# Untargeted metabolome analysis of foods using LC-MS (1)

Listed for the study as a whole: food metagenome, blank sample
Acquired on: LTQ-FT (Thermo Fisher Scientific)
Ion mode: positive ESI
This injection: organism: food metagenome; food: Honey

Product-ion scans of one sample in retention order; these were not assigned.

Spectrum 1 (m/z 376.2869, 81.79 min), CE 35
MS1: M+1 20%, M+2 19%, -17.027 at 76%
Peak m/z	125.040	266.243	270.989	324.349	327.304	335.013	341.056	348.305	357.389	358.191	359.014
Abund	7	7	4	5	40	5	100	5	13	43	53

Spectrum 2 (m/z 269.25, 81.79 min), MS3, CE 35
Peak m/z	212.453	213.230
Abund	37	100

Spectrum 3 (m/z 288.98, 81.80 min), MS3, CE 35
Peak m/z	175.310	187.270	191.185	220.270	229.028	243.192	253.087	270.905
Abund	57	48	35	28	32	53	42	100

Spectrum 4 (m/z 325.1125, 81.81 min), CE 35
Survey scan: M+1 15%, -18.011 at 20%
Peak m/z	162.973	206.886	253.038	268.187	269.247	271.103	288.885	307.219
Abund	13	5	5	100	50	21	92	23

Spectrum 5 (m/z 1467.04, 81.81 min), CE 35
Peak m/z	562.633	976.495	1011.046	1431.733
Abund	25	13	18	100

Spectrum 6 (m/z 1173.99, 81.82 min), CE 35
Peak m/z	636.037	948.245	975.532	993.527	1001.106	1010.503	1016.575	1022.579	1125.981	1155.464
Abund	6	5	6	6	6	5	4	5	13	100

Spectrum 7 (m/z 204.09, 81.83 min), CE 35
Peak m/z	95.895	114.004	125.998	126.987	137.983	143.972	149.961	155.907	167.974	186.052
Abund	14	71	17	4	30	13	8	17	100	33

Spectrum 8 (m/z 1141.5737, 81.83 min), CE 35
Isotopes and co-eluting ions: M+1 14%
Peak m/z	636.206	715.547	749.499	834.119	874.398	900.033	906.374	912.292	962.230	968.285	974.329	979.129	987.774	1064.873	1086.921	1087.996	1093.842	1117.615	1123.049	1124.667	1129.872
Abund	5	6	4	8	6	19	13	12	11	16	22	5	18	5	18	18	31	23	100	6	6

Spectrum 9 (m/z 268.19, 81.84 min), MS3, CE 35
Peak m/z	61.763	157.090	212.052	213.430
Abund	7	8	100	20

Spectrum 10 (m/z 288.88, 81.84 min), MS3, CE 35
Peak m/z	84.802	126.961	142.747	165.130	228.261	233.112	252.967	271.053
Abund	13	27	16	34	27	8	45	100

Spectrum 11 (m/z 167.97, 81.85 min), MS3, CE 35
Peak m/z	110.044	122.078	126.033	126.949	138.030	149.977
Abund	100	9	76	15	23	95

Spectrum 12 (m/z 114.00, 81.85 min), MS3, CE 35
Peak m/z	95.949
Abund	100

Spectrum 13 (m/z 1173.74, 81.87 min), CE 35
Peak m/z	548.963	875.781	897.655	1022.347	1127.119
Abund	23	46	18	80	100

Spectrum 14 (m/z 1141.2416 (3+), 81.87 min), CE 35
Peak m/z	1806.597	1836.924	1878.999	1904.928	1924.257	1926.977	1942.859	1945.755	1947.811	1953.040	1955.115	1957.678	1960.115	1964.000	1964.839	1970.886	1973.289	1980.081	1980.754	1981.766	1983.099	1984.139	1986.056	1990.647	1991.388	1992.273
Abund	13	5	6	7	23	10	8	18	9	4	5	7	57	6	8	44	7	36	17	11	20	6	16	6	10	100

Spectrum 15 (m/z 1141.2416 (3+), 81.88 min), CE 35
Peak m/z	1123.292	1266.966	1713.956	1881.046	1903.237	1910.214	1921.792	1940.491	1944.854	1951.960	1959.761	1962.308	1972.111	1973.992	1976.335	1983.139	1986.113	1987.914	1989.084	1994.236	1995.739	1997.717	1998.531	1999.465
Abund	9	4	13	35	16	13	65	8	16	9	14	8	44	41	12	12	44	14	30	100	7	8	18	18

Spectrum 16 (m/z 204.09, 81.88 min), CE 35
Peak m/z	95.938	113.924	125.895	138.020	144.011	150.003	156.041	167.940	186.093
Abund	16	58	19	30	12	8	14	100	25

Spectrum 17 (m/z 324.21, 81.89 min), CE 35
Peak m/z	268.212
Abund	100

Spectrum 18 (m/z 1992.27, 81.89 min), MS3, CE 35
Peak m/z	1769.320	1819.858	1871.206	1884.283	1885.483	1901.435	1910.234	1920.003	1921.750	1925.898	1926.663	1952.351	1954.907	1963.156	1968.669	1969.643	1975.463	1976.783	1981.646	1982.649	1986.761	1989.444	1990.050
Abund	14	5	14	8	11	5	5	18	16	7	28	17	6	6	8	86	5	11	10	25	100	33	9

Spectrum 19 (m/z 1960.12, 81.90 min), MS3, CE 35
Peak m/z	1795.357	1807.275	1816.301	1818.514	1821.336	1842.169	1870.998	1884.166	1896.894	1900.161	1903.368	1913.469	1914.443	1917.470	1919.236	1925.510	1926.445	1928.651	1931.840	1933.128	1935.040	1942.645	1943.752	1944.511	1946.129	1949.377	1953.664	1960.144
Abund	6	9	17	7	24	68	7	7	100	69	30	13	5	10	10	6	6	37	35	21	6	10	10	5	16	6	14	12

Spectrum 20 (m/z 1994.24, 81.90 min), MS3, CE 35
Peak m/z	1901.079	1913.526	1921.234	1933.303	1951.346	1957.091	1958.909	1974.218	1977.696	1982.355	1983.283	1984.943	1989.132	1992.022
Abund	17	6	19	41	7	6	14	8	5	7	5	21	100	8

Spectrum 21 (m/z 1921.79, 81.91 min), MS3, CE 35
Peak m/z	1712.352	1798.989	1881.849	1882.663	1884.798	1889.004	1893.100	1903.000	1906.339
Abund	4	7	47	55	6	12	8	100	25

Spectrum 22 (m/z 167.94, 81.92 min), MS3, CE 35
Peak m/z	80.863	110.056	126.091	137.997	140.857	149.970
Abund	6	71	43	33	14	100

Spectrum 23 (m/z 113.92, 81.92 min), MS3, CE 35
Peak m/z	95.975
Abund	100

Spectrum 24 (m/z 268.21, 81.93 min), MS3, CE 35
Peak m/z	212.068	252.154
Abund	100	4

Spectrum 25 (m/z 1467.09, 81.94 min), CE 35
Peak m/z	802.790	886.620	951.345	1378.205	1448.726
Abund	18	50	64	41	100

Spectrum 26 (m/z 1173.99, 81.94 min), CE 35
Peak m/z	729.338	862.551	916.776	1011.606	1016.053	1028.078	1052.850	1076.835	1087.957	1105.509	1126.086	1130.207	1137.801	1155.346
Abund	8	14	4	5	34	25	12	11	13	19	22	14	8	100

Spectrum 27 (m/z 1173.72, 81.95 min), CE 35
Peak m/z	513.043	547.203	962.434	1010.385	1022.553	1041.280	1065.855	1103.021	1116.132	1126.088	1127.791	1155.769
Abund	7	7	30	55	17	54	8	33	6	97	30	100

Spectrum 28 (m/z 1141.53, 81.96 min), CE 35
Peak m/z	636.328	900.694	906.601	950.312	952.357	953.653	1054.752	1064.650	1119.261	1123.090	1129.744
Abund	12	29	100	32	6	11	5	21	43	12	5

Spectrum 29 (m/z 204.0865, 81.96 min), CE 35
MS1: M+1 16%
Peak m/z	95.955	113.912	126.005	137.950	143.940	149.971	156.016	167.940	186.021
Abund	12	70	25	32	14	8	17	100	34

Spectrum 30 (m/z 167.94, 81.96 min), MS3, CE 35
Peak m/z	109.945	125.961	137.936	150.038
Abund	100	45	21	48

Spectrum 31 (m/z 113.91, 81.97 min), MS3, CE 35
Peak m/z	95.939
Abund	100

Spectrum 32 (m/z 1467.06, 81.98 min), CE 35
Peak m/z	1149.544	1243.273	1308.206	1422.517
Abund	22	15	100	14

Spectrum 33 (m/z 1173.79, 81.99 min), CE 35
Peak m/z	494.221	508.460	542.279	636.468	773.865	1047.046	1048.018	1141.457	1150.127	1155.839
Abund	7	9	8	10	8	58	21	29	87	100

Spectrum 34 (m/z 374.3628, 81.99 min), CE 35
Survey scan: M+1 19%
Peak m/z	121.162	122.081	157.049	162.120	163.206	174.994	188.126	192.983	197.244	205.106	207.056	212.109	266.246	275.233	280.122	284.166	289.126	301.858	307.964	312.292	319.741	325.304	331.308	333.361	343.014	346.197	355.895	366.051
Abund	13	100	9	10	9	9	14	9	14	12	8	10	13	10	39	8	16	7	7	44	18	24	10	9	30	7	18	10

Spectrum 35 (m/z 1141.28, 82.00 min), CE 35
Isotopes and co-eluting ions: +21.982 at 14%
Peak m/z	492.332	762.984	783.612	785.687	969.051	1026.949	1051.035	1093.679	1119.329	1123.267	1124.887	1126.693
Abund	5	6	12	6	30	41	35	100	45	68	11	12

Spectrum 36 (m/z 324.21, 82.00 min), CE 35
Peak m/z	268.174
Abund	100

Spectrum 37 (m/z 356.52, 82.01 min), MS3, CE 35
Peak m/z	294.602	296.530	311.116	312.420	328.163	338.448
Abund	4	9	11	19	11	100

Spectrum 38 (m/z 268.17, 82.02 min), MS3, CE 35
Peak m/z	212.052	252.243
Abund	100	6

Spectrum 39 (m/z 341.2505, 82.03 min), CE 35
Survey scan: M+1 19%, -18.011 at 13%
Peak m/z	108.952	323.281
Abund	4	100

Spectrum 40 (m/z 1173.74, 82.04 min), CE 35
Peak m/z	513.254	631.198	635.541	910.492	954.191	1015.880	1022.214	1027.583	1073.889	1096.628	1108.675	1127.994	1137.078	1151.925	1154.929	1155.674	1160.553
Abund	40	10	14	75	52	44	30	38	7	60	8	12	10	100	82	17	42

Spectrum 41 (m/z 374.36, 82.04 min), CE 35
Peak m/z	326.373	356.408
Abund	100	57

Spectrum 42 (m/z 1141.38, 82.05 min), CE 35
Peak m/z	371.883	385.253	636.139	856.030	899.473	941.376	962.282	1123.169	1124.139
Abund	7	7	5	8	4	11	19	100	5

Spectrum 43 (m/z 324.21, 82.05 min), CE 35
Peak m/z	268.135
Abund	100

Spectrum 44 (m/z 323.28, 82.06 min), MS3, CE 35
Peak m/z	106.967	122.985	130.957	135.000	137.016	146.858	149.245	152.924	163.302	167.088	169.033	170.527	181.330	185.334	190.856	197.029	223.173	245.380	247.111	253.255	259.411	267.201	276.566	281.088	284.945	287.346	303.201	305.283
Abund	8	10	11	14	6	15	26	6	12	5	12	4	5	9	14	35	7	46	53	13	12	38	12	8	11	35	8	100

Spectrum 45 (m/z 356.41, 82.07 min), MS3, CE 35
Peak m/z	101.983	296.204	312.356	338.500
Abund	5	6	29	100

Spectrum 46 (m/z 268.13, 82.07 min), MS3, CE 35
Peak m/z	212.032	252.147
Abund	100	7

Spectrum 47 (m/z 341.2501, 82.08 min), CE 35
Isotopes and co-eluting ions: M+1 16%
Peak m/z	247.251	323.332
Abund	5	100

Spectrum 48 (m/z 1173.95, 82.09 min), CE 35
Peak m/z	858.821	890.303	973.619	1016.246	1035.827	1041.715	1122.706	1126.079	1141.797	1155.617	1157.623	1158.245
Abund	4	5	6	15	10	6	13	54	7	100	6	10

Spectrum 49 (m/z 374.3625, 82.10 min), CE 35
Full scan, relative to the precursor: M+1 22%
Peak m/z	121.986	338.401	356.420
Abund	6	12	100

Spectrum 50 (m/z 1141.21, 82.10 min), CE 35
Peak m/z	321.990	785.386	980.966
Abund	91	100	90

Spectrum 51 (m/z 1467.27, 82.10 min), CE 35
Peak m/z	622.252	873.781	947.559	995.247	1057.351	1199.298	1449.891	1453.483
Abund	12	43	18	32	21	10	100	15
